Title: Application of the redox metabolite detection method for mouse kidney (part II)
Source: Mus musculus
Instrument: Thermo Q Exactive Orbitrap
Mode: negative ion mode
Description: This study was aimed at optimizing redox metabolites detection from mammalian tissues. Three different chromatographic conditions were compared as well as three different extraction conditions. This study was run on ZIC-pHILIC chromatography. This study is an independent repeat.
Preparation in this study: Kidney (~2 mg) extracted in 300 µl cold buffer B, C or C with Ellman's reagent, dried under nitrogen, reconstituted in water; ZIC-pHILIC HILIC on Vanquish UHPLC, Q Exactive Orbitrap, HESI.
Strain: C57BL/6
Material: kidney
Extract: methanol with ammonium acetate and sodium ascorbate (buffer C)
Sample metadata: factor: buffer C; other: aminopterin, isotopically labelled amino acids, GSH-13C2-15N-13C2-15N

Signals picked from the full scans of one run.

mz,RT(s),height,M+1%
345.058,638,1.0e6,-
259.022,640,3.4e6,7
312.061,640,2.5e6,9
357.000,640,1.0e6,6
314.906,640,9.0e5,-
407.028,640,8.2e5,10
280.013,640,8.0e5,7
349.023,641,1.4e6,12
152.986,642,2.8e6,-
333.060,642,1.3e6,10
629.138,644,1.1e6,28
435.120,646,8.9e5,15
288.120,647,1.5e6,19
442.053,648,9.5e5,14
135.024,649,1.0e6,-
326.974,649,8.8e5,9
217.119,649,8.0e5,-
135.030,651,1.8e8,4
152.986,651,3.9e6,-
425.027,651,2.8e6,12
289.033,651,2.6e6,8
277.033,651,1.8e6,-
228.997,651,1.4e6,6
437.019,651,8.6e5,-
255.075,652,1.1e6,13
179.056,653,7.5e7,7
207.015,653,5.9e7,7
135.035,653,1.3e6,-
135.025,653,1.1e6,-
423.023,655,6.7e7,14
422.027,655,1.7e7,-
387.118,655,3.5e6,11
415.037,655,3.5e6,-
445.054,655,3.4e6,12
161.046,655,2.3e6,8
395.064,655,1.4e6,11
135.026,655,9.2e5,-
88.988,655,8.6e5,-
565.049,659,5.1e6,17
363.069,659,7.9e5,13
